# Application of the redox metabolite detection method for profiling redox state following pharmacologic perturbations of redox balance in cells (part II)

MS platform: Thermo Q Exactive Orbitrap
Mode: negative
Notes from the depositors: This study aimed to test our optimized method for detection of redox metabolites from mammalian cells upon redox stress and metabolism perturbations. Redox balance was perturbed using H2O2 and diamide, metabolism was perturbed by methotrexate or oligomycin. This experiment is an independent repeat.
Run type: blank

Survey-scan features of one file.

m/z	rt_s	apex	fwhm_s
135.030	312	2.4e4	15
119.050	312	2.3e4	28
286.923	312	2.2e4	9
226.181	312	1.9e4	7
444.199	312	1.9e4	7
234.932	312	1.9e4	17
227.093	312	1.8e4	7
386.183	312	1.5e4	11
367.359	312	1.5e4	7
197.082	314	3.0e4	24
163.077	314	2.9e4	37
490.874	314	2.7e4	47
93.001	314	2.4e4	33
139.077	314	2.4e4	42
215.129	314	2.2e4	26
141.021	314	2.1e4	11
179.072	314	1.8e4	17
206.163	314	1.8e4	11
231.176	314	1.7e4	13
223.109	314	1.6e4	10
235.155	314	1.5e4	9
321.107	314	1.5e4	9
379.882	314	1.4e4	4
105.989	316	2.6e4	13
309.102	316	2.6e4	21
166.041	316	2.5e4	24
92.025	316	2.3e4	28
211.098	316	2.2e4	11
366.941	316	1.8e4	20
267.066	316	1.8e4	4
395.091	316	1.6e4	7
423.222	316	1.5e4	26
180.990	318	2.5e4	42
94.005	318	2.4e4	26
103.004	318	2.4e4	28
126.092	318	2.3e4	11
239.202	318	2.2e4	8
589.912	318	1.9e4	7
195.906	320	3.0e4	20
119.035	320	2.7e4	52
240.144	320	2.5e4	48
307.213	320	2.3e4	26
316.141	320	1.9e4	22
293.196	320	1.8e4	24
238.889	320	1.7e4	9
490.302	320	1.7e4	33
120.046	320	1.6e4	13
294.912	320	1.4e4	9
229.072	320	1.4e4	7
241.108	320	1.3e4	42
103.040	322	2.6e4	26
209.091	322	2.5e4	24
213.077	322	2.3e4	33
227.093	322	2.2e4	10
164.035	322	2.0e4	9
444.200	322	1.8e4	11
179.035	322	1.7e4	11
228.926	322	1.5e4	11
505.209	322	1.4e4	4
327.191	325	2.0e4	18
298.914	327	2.3e4	16
492.871	327	2.3e4	13
234.933	327	1.5e4	13
240.023	327	1.5e4	9
235.181	327	1.4e4	11
281.257	327	1.4e4	15
468.986	327	1.4e4	10
181.087	329	2.2e4	18
127.051	329	2.0e4	11
267.066	329	1.9e4	11
211.098	329	1.8e4	15
295.138	329	1.5e4	22
353.216	329	1.4e4	13
239.165	329	1.4e4	8
321.108	329	1.4e4	7
206.163	331	2.6e4	22
139.077	331	2.4e4	9
122.036	331	2.4e4	15
114.902	331	2.3e4	24
186.115	331	2.3e4	26
187.134	331	2.3e4	44
178.903	331	2.1e4	39
328.169	331	1.7e4	11
206.937	331	1.7e4	15
401.291	331	1.6e4	13
228.160	331	1.6e4	9
262.153	331	1.5e4	13
433.950	331	1.5e4	11
235.155	331	1.4e4	7
355.099	333	2.2e4	13
111.009	333	1.8e4	18
134.895	336	3.1e4	18
125.900	336	2.8e4	11
195.906	336	2.3e4	11
153.042	336	2.3e4	11
105.989	336	2.2e4	20
82.030	336	2.0e4	13
462.994	336	1.8e4	33
130.095	336	1.7e4	11
307.996	336	1.4e4	8
166.041	338	2.6e4	74
418.867	338	2.1e4	18
269.212	338	2.0e4	20
163.908	338	1.6e4	13
234.945	338	1.6e4	16
403.265	338	1.4e4	15
169.135	340	2.6e4	42
290.902	340	2.5e4	9
167.932	340	2.2e4	18
119.050	340	1.8e4	20
228.161	340	1.8e4	7
372.066	340	1.7e4	7
82.049	340	1.7e4	18
174.966	340	1.7e4	9
315.056	340	1.4e4	28
323.169	340	1.4e4	9
116.934	342	3.0e4	20
207.945	342	2.8e4	20
139.077	342	2.2e4	18
215.093	342	1.9e4	26
329.925	342	1.7e4	9
197.097	342	1.6e4	11
330.009	342	1.5e4	7
115.007	342	1.4e4	13
251.148	343	1.4e4	9
254.076	344	2.8e4	21
273.076	344	2.2e4	14
183.139	344	2.1e4	28
234.150	344	1.9e4	14
241.181	344	1.7e4	15
255.124	344	1.7e4	11
291.025	344	1.6e4	18
294.912	344	1.4e4	9
116.035	347	2.7e4	59
166.016	347	2.1e4	13
131.926	347	2.0e4	15
97.030	347	1.8e4	11
257.240	347	1.8e4	9
167.054	347	1.7e4	20
356.997	347	1.4e4	15
177.129	347	1.4e4	9
229.108	347	1.4e4	7
365.178	347	1.3e4	11
216.934	349	2.0e4	13
126.092	349	1.9e4	22
199.062	349	1.8e4	13
183.066	349	1.8e4	18
379.882	349	1.7e4	9
344.854	349	1.6e4	13
255.197	349	1.4e4	13
233.191	349	1.4e4	24
105.056	351	2.8e4	50
118.952	351	1.8e4	18
240.871	351	1.5e4	14
372.067	351	1.3e4	7
149.061	353	2.3e4	15
522.323	353	1.9e4	7
144.067	353	1.7e4	11
315.254	353	1.6e4	7
308.058	353	1.6e4	15
291.895	353	1.5e4	18
260.929	353	1.5e4	9
137.967	353	1.5e4	9
468.986	353	1.4e4	11
191.129	355	2.4e4	53
112.040	355	2.1e4	48
506.833	355	2.0e4	19
195.906	355	1.8e4	22
130.096	355	1.7e4	20
226.109	355	1.7e4	11
235.181	355	1.7e4	7
99.009	358	3.0e4	149
74.033	358	1.8e4	15
127.897	358	1.6e4	15
255.124	358	1.5e4	6
263.165	358	1.4e4	11
517.922	358	1.4e4	7
163.077	360	2.8e4	68
93.018	360	2.7e4	103
96.009	360	2.6e4	22
89.043	360	2.1e4	11
93.018	360	2.0e4	46
154.948	360	2.0e4	26
227.165	360	1.6e4	15
221.082	362	2.7e4	12
186.115	362	2.6e4	15
86.025	362	2.2e4	11
423.223	362	1.9e4	13
316.893	362	1.7e4	13
272.883	362	1.6e4	13
122.036	364	2.9e4	24
207.103	364	2.5e4	63
393.958	364	2.3e4	24
96.960	364	2.2e4	15
286.013	364	2.0e4	15
299.044	364	1.7e4	50
153.056	364	1.7e4	11
500.815	364	1.6e4	9
248.928	364	1.5e4	26
323.169	364	1.5e4	4
123.057	364	1.5e4	9
410.826	364	1.4e4	15
414.846	364	1.4e4	9
448.839	364	1.4e4	13
139.077	366	3.0e4	92
122.025	366	2.3e4	48
167.054	366	2.2e4	20
356.192	366	1.8e4	9
207.945	366	1.7e4	18
277.883	366	1.6e4	19
165.056	366	1.5e4	15
235.182	366	1.5e4	22
280.874	366	1.5e4	10
239.093	366	1.4e4	11
313.175	366	1.4e4	11
280.208	368	3.1e4	5
211.145	368	2.4e4	31
221.182	368	1.8e4	12
223.109	368	1.4e4	10
433.950	368	1.4e4	18
244.875	368	1.4e4	11
266.038	368	1.3e4	7
342.873	368	1.3e4	18
176.942	371	2.3e4	18
213.067	371	2.1e4	33
259.106	371	2.1e4	9
216.934	371	2.0e4	9
330.010	371	1.9e4	18
273.917	371	1.8e4	10
102.064	371	1.7e4	9
229.072	371	1.4e4	24
166.016	373	3.0e4	42
116.035	373	2.7e4	107
163.040	373	2.6e4	57
262.145	373	2.2e4	8
235.155	373	1.8e4	20
315.057	373	1.7e4	26
197.166	373	1.7e4	13
522.323	373	1.6e4	7
211.171	373	1.5e4	13
423.234	373	1.4e4	11
327.191	375	2.5e4	8
456.835	375	2.2e4	10
134.865	375	2.0e4	15
221.182	375	1.9e4	15
107.036	375	1.8e4	15
589.913	375	1.7e4	13
132.030	375	1.6e4	22
229.935	375	1.3e4	19
188.093	377	2.7e4	63
197.155	377	2.4e4	24
344.854	377	1.6e4	37
243.088	377	1.4e4	7
241.108	377	1.4e4	9
366.941	377	1.4e4	7
267.161	377	1.3e4	13
149.061	379	2.9e4	22
167.071	379	2.0e4	18
131.926	379	2.0e4	15
86.025	379	1.8e4	15
179.072	379	1.7e4	11
347.988	379	1.5e4	4
114.935	382	2.9e4	24
167.108	382	2.4e4	70
381.204	382	2.3e4	21
80.012	382	2.3e4	15
180.990	382	2.3e4	9
78.959	382	2.1e4	9
213.077	382	2.0e4	55
126.092	382	1.7e4	13
121.066	382	1.7e4	9
291.895	382	1.7e4	8
231.176	382	1.7e4	26
132.930	382	1.6e4	9
444.200	382	1.6e4	7
96.960	382	1.6e4	13
211.098	382	1.6e4	11
247.931	382	1.3e4	5
522.323	382	1.3e4	9
141.056	384	2.6e4	48
239.129	384	2.5e4	11
97.030	384	2.4e4	20
105.989	384	2.0e4	11
267.067	384	2.0e4	6
137.967	384	1.7e4	9
360.889	384	1.6e4	9
315.255	384	1.4e4	5
272.883	384	1.3e4	9
255.124	384	1.3e4	7
320.896	386	2.5e4	7
88.040	386	1.9e4	9
307.213	386	1.9e4	20
159.030	386	1.7e4	13
482.825	386	1.5e4	20
283.256	386	1.4e4	7
252.091	386	1.4e4	9
125.900	388	2.8e4	13
328.169	388	2.6e4	9
197.082	388	2.1e4	13
342.873	388	2.0e4	26
395.091	388	1.9e4	22
309.102	388	1.8e4	24
228.926	388	1.5e4	22
180.067	388	1.5e4	9
500.815	389	1.4e4	33
105.056	390	2.6e4	118
164.036	390	2.1e4	11
119.050	390	2.1e4	33
220.936	390	2.0e4	11
111.009	390	2.0e4	33
395.152	390	1.8e4	15
256.891	390	1.8e4	13
165.056	390	1.8e4	20
269.212	390	1.7e4	31
313.015	390	1.6e4	11
370.874	390	1.4e4	13
266.151	390	1.4e4	9
211.145	393	2.4e4	22
181.087	393	2.4e4	42
195.906	393	2.2e4	15
273.917	393	2.1e4	7
197.097	393	2.1e4	37
110.025	393	2.1e4	24
240.023	393	2.0e4	9
227.093	393	2.0e4	12
270.252	393	1.9e4	7
456.834	393	1.6e4	13
426.860	393	1.3e4	9
191.108	395	2.8e4	61
174.966	395	2.7e4	48
238.889	395	2.3e4	18
206.163	395	2.1e4	11
120.996	395	2.0e4	9
277.883	395	1.8e4	50
290.017	395	1.8e4	12
311.223	395	1.8e4	13
84.991	395	1.6e4	9
295.138	395	1.4e4	4
329.925	395	1.3e4	26
254.076	397	2.3e4	13
186.115	397	2.2e4	37
258.921	397	1.7e4	9
410.825	397	1.6e4	9
308.058	397	1.4e4	4
179.035	397	1.4e4	11
137.061	397	1.4e4	9
215.129	399	2.7e4	79
86.000	399	2.4e4	18
156.067	399	2.1e4	22
122.036	399	2.0e4	11
74.033	399	1.9e4	24
132.030	399	1.9e4	13
96.960	399	1.9e4	18
291.895	399	1.8e4	13
251.148	399	1.8e4	9
298.914	399	1.7e4	9
377.143	399	1.7e4	18
101.981	399	1.6e4	22
401.292	399	1.5e4	16
327.191	399	1.4e4	7
114.936	401	3.2e4	26
125.900	401	3.1e4	13
134.073	401	3.0e4	35
122.025	401	2.7e4	31
149.061	401	2.3e4	15
192.103	401	2.1e4	35
93.001	401	2.0e4	44
183.066	401	1.8e4	13
112.040	401	1.5e4	9
256.927	401	1.5e4	9
123.056	401	1.4e4	11
414.846	401	1.4e4	9
80.012	403	2.4e4	15
207.103	403	2.0e4	15
227.071	403	1.9e4	19
114.902	403	1.9e4	13
294.912	403	1.8e4	10
461.062	403	1.7e4	18
96.009	406	2.4e4	13
198.954	406	2.0e4	24
266.151	406	2.0e4	4
167.072	406	2.0e4	11
89.043	406	1.9e4	22
251.148	406	1.8e4	7
395.152	406	1.4e4	7
197.155	408	2.8e4	35
178.096	408	1.7e4	24
267.066	408	1.7e4	9
307.996	408	1.6e4	11
172.106	410	2.8e4	20
111.020	410	2.4e4	20
116.072	410	2.0e4	11
209.091	410	1.4e4	9
416.842	412	3.1e4	54
215.093	412	3.1e4	18
140.072	412	2.5e4	37
153.042	412	2.3e4	24
180.990	412	2.3e4	28
244.986	412	2.1e4	25
316.882	412	2.0e4	4
